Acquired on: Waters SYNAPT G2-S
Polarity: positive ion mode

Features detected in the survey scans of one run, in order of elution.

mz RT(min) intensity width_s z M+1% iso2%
284.295 9.54 2.0e3 7 - - -
663.454 9.54 6.3e2 24 - - -
615.389 9.54 6.1e2 12 - - -
679.439 9.54 5.6e2 11 - - -
365.137 9.54 4.9e2 12 - - -
642.514 9.56 3.5e3 3 - - -
777.544 9.56 6.4e2 10 - - -
665.389 9.56 4.5e2 95 - - -
386.400 9.56 4.1e2 5 - - -
579.328 9.56 3.9e2 6 - - -
554.463 9.58 4.5e3 3 - - -
598.489 9.58 3.5e3 3 - - -
733.520 9.58 2.6e3 4 1 47 -
411.396 9.58 5.8e2 7 - - -
677.474 9.58 5.5e2 12 - - -
839.294 9.58 5.2e2 7 - - -
593.345 9.58 4.8e2 6 - - -
310.310 9.58 4.4e2 7 - - -
702.535 9.58 4.1e2 6 - - -
510.436 9.59 4.7e3 4 - - -
466.411 9.59 1.7e3 3 - - -
385.235 9.59 1.4e3 5 - - -
726.543 9.59 9.3e2 14 - - -
458.473 9.59 9.0e2 7 - - -
962.738 9.59 8.9e2 8 1 58 -
489.289 9.59 8.6e2 32 - - -
481.871 9.59 7.5e2 4 - - -
610.579 9.59 7.1e2 12 - - -
490.383 9.59 6.6e2 4 - - -
401.211 9.59 5.6e2 6 - - -
577.443 9.59 5.1e2 37 - - -
1042.778 9.59 4.5e2 21 - - -
667.479 9.61 6.8e3 3 1 28 -
689.492 9.61 5.4e3 4 2 60 -
449.384 9.61 1.9e3 3 - - -
383.316 9.61 8.6e2 18 - - -
339.288 9.61 5.2e2 6 - - -
173.079 9.61 4.2e2 22 - - -
761.562 9.61 4.1e2 12 - - -
820.564 9.61 4.0e2 7 - - -
973.736 9.63 1.3e3 26 - - -
621.370 9.63 4.8e2 7 - - -
675.515 9.63 4.3e2 30 - - -
693.531 9.63 4.3e2 29 - - -
694.526 9.65 4.9e2 7 - - -
776.632 9.65 4.5e2 6 - - -
593.425 9.66 7.3e2 6 1 33 -
517.335 9.66 5.8e2 16 - - -
566.387 9.66 5.7e2 12 - - -
594.370 9.66 5.4e2 43 - - -
215.127 9.66 4.4e2 62 - - -
484.253 9.66 4.4e2 17 - - -
691.497 9.66 4.4e2 10 - - -
469.330 9.66 4.2e2 44 - - -
784.592 9.66 4.0e2 13 - - -
622.471 9.66 4.0e2 4 - - -
418.266 9.66 3.7e2 20 - - -
557.413 9.68 7.1e3 4 2 68 -
392.314 9.68 1.1e3 5 - - -
738.562 9.68 5.8e2 22 - - -
831.552 9.68 5.2e2 30 - - -
706.511 9.68 4.2e2 22 - - -
527.391 9.71 2.4e3 5 - - -
423.324 9.71 1.0e3 6 - - -
719.520 9.71 6.6e2 10 - - -
399.325 9.71 6.2e2 9 - - -
605.387 9.71 4.4e2 31 - - -
677.478 9.71 3.8e2 22 - - -
930.726 9.73 7.3e2 19 - - -
913.747 9.73 7.0e2 44 - - -
733.538 9.73 6.6e2 11 - - -
957.760 9.73 6.0e2 10 - - -
351.142 9.73 4.3e2 18 - - -
737.556 9.73 4.2e2 30 - - -
838.638 9.73 4.2e2 19 - - -
747.574 9.73 3.9e2 17 - - -
493.351 9.74 1.4e3 9 - - -
782.598 9.74 7.1e2 46 - - -
772.580 9.74 6.6e2 9 - - -
579.328 9.74 5.3e2 5 - - -
864.686 9.74 5.1e2 15 - - -
758.573 9.74 5.0e2 15 - - -
841.585 9.74 3.8e2 13 - - -
561.362 9.74 3.8e2 37 - - -
688.484 9.76 1.5e3 32 - - -
732.592 9.76 6.1e2 9 - - -
816.612 9.76 4.8e2 7 - - -
199.181 9.76 4.7e2 67 - - -
876.662 9.78 4.6e3 4 - - -
519.405 9.78 1.2e3 6 2 69 -
510.893 9.78 9.1e2 7 2 95 -
309.279 9.78 7.1e2 22 - - -
1020.775 9.78 6.5e2 5 1 61 -
701.533 9.78 6.4e2 19 - - -
734.540 9.78 3.8e2 11 - - -
832.635 9.79 4.8e3 5 - - -
688.498 9.79 9.6e2 5 - - -
728.551 9.79 8.9e2 9 - - -
577.370 9.79 6.3e2 11 - - -
666.605 9.79 5.6e2 39 - - -
